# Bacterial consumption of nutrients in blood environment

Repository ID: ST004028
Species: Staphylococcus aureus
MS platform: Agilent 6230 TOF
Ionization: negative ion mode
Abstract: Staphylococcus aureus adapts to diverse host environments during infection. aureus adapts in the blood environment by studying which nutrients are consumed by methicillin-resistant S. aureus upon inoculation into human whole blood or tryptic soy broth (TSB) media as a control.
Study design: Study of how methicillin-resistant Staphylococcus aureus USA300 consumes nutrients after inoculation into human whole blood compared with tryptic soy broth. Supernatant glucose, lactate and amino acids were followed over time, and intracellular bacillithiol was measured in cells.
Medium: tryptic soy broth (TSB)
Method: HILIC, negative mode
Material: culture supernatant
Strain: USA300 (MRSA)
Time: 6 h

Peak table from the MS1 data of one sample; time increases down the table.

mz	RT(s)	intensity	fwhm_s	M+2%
127.014	612	6.4e3	74	-
403.158	612	6.0e3	23	-
252.097	613	1.4e4	20	-
409.182	613	1.3e4	15	-
335.106	613	1.0e4	12	-
363.175	613	5.7e3	10	-
413.129	613	5.5e3	14	-
601.276	614	1.5e4	13	22
290.072	614	8.1e3	17	-
380.136	614	6.3e3	16	-
223.082	615	4.9e4	18	-
366.092	615	2.7e4	19	-
598.282	615	2.6e4	10	-
495.300	615	8.7e3	66	-
291.070	616	7.7e3	21	-
63.983	617	5.9e3	21	-
684.256	618	7.8e3	10	-
864.396	618	5.8e3	10	-
360.106	619	9.9e3	40	-
239.981	619	9.4e3	125	-
694.281	619	6.0e3	13	-
1065.926	620	1.2e4	103	-
566.257	620	6.7e3	9	-
137.967	621	9.1e3	93	-
1165.809	622	1.4e4	14	59
463.182	622	1.3e4	24	-
379.138	622	1.3e4	11	-
349.125	622	1.1e4	7	-
218.962	622	1.1e4	53	-
182.029	622	9.6e3	60	-
574.320	622	6.0e3	61	-
381.134	622	5.8e3	14	-
307.087	622	5.5e3	6	-
142.928	623	1.5e4	73	-
157.009	623	1.2e4	62	-
357.133	623	8.6e3	17	-
365.035	623	7.0e3	22	-
250.964	623	6.9e3	47	-
155.011	624	3.1e4	66	-
248.039	624	9.0e3	92	-
160.914	624	7.6e3	86	-
488.984	624	6.3e3	95	-
571.496	625	1.0e4	100	-
240.092	625	6.3e3	99	-
210.967	626	4.7e4	63	-
286.949	626	3.0e4	45	-
94.924	627	1.8e4	79	-
208.933	628	2.7e4	73	-
146.964	628	2.0e4	22	-
353.009	628	1.3e4	64	-
411.055	628	1.1e4	33	-
279.081	628	1.1e4	22	-
555.131	628	8.5e3	98	-
355.005	628	8.0e3	82	-
293.049	628	7.5e3	89	-
296.979	628	6.8e3	64	-
376.098	628	6.7e3	30	-
307.079	628	5.7e3	19	-
330.077	629	4.7e4	21	-
254.058	629	8.1e3	23	-
454.183	630	3.4e4	18	-
403.181	630	9.2e3	10	-
186.001	630	8.2e3	56	-
268.036	630	6.8e3	35	-
176.043	630	6.1e3	22	-
215.032	630	6.0e3	67	-
595.143	631	1.0e4	11	-
578.281	631	6.1e3	18	-
252.061	632	2.2e4	19	-
376.166	632	2.0e4	19	43
296.054	632	1.3e4	24	-
174.044	632	1.2e4	15	-
485.200	633	6.2e3	15	-
63.985	633	5.6e3	11	-
194.101	634	1.3e4	20	-
323.070	634	5.5e3	7	-
184.073	635	1.1e4	19	-
1037.995	635	7.0e3	7	-
451.117	635	6.8e3	8	-
418.181	635	5.7e3	13	-
631.250	636	2.1e4	9	25
461.140	636	7.5e3	7	-
983.993	636	6.9e3	149	-
591.282	636	6.5e3	11	-
400.122	636	6.0e3	12	-
393.151	637	3.7e4	9	-
362.145	637	3.1e4	11	-
741.323	637	1.1e4	8	-
353.181	637	1.0e4	10	-
391.155	637	8.3e3	10	-
507.146	637	8.3e3	5	-
600.243	638	5.8e3	12	-
676.305	639	4.8e4	9	10
398.123	639	1.7e4	11	-
665.301	639	1.3e4	9	43
734.264	639	1.1e4	10	48
609.157	639	6.1e3	10	-
296.097	640	4.9e4	9	-
250.093	640	4.3e4	9	-
571.130	640	1.4e4	8	-
90.131	640	7.9e3	8	-
357.131	640	6.9e3	21	-
698.285	640	5.9e3	11	-
309.154	642	9.9e3	9	-
718.268	642	6.5e3	8	-
618.672	643	6.7e3	62	-
406.149	644	9.9e3	9	-
1037.986	644	6.0e3	21	-
566.256	646	1.1e4	7	-
351.084	646	6.9e3	31	-
568.213	647	3.2e4	6	37
770.340	647	1.2e4	4	-
590.196	647	1.0e4	7	-
90.135	647	7.9e3	16	-
600.227	647	6.2e3	4	-
350.101	647	5.5e3	6	-
967.397	648	2.7e4	7	15
407.166	648	1.1e4	24	-
705.330	648	8.4e3	7	-
486.186	648	6.2e3	7	-
945.416	649	1.5e4	8	-
368.075	649	7.0e3	7	-
358.044	649	6.4e3	12	-
329.145	649	6.0e3	10	-
264.109	650	2.9e4	8	-
310.114	650	2.8e4	8	-
297.102	650	2.4e4	4	-
513.222	650	2.0e4	6	18
768.893	650	1.0e4	8	-
535.205	650	9.5e3	9	-
557.184	650	8.3e3	5	-
333.084	650	7.5e3	7	-
365.094	650	6.9e3	7	-
355.061	651	6.9e3	7	-
111.869	651	6.6e3	22	-
277.106	653	2.5e4	6	44
479.227	653	1.8e4	6	-
420.164	653	1.6e4	7	-
355.122	654	2.4e4	7	-
720.300	655	1.3e4	10	-
774.243	655	1.1e4	7	38
898.346	655	8.3e3	6	52
1037.999	655	5.9e3	10	-
818.408	656	4.2e4	6	16
648.296	656	3.7e4	6	-
840.389	656	2.3e4	6	19
716.283	656	1.4e4	6	-
706.255	656	1.2e4	7	57
678.275	656	1.2e4	7	-
670.277	656	9.5e3	6	-
696.228	656	9.4e3	6	-
784.273	656	8.7e3	6	-
1183.609	656	8.5e3	5	-
764.213	656	7.3e3	7	-
842.230	656	5.6e3	6	-
697.239	657	7.0e3	8	-
756.258	657	5.5e3	4	-
242.080	658	5.7e3	8	-
291.121	659	2.1e4	6	-
369.137	659	1.7e4	7	-
493.243	659	1.1e4	6	-
571.129	659	8.6e3	6	-
293.119	659	7.3e3	7	-
422.168	660	1.3e4	21	38
499.010	660	9.2e3	99	-
316.947	660	8.8e3	99	-
270.954	660	7.5e3	68	-
136.979	660	6.1e3	12	-
153.972	660	5.9e3	74	-
500.184	661	1.4e4	11	-
172.940	662	3.4e4	38	-
140.985	662	3.2e4	105	-
498.174	662	1.5e4	76	-
499.171	662	9.9e3	63	-
306.081	662	9.5e3	27	-
509.040	662	8.6e3	35	-
307.076	662	7.4e3	34	-
92.927	663	2.8e4	83	-
651.345	663	1.6e4	6	-
357.132	663	8.8e3	21	-
111.865	663	7.2e3	10	-
103.975	663	6.8e3	34	-
566.999	663	6.3e3	91	-
136.864	664	3.4e4	24	-
154.972	664	1.5e4	80	-
204.969	664	1.5e4	89	-
441.053	664	1.4e4	103	-
126.954	664	7.2e3	34	-
365.035	664	6.2e3	27	-
239.088	665	3.3e4	113	-
104.953	665	2.9e4	93	-
363.036	665	1.5e4	102	-
431.024	665	1.3e4	99	-
238.930	665	1.2e4	87	-
306.918	665	9.1e3	92	-
420.997	665	6.7e3	94	-
374.905	665	6.2e3	39	-
634.985	665	5.5e3	26	-
90.132	666	8.6e3	12	-
1021.648	666	7.4e3	8	-
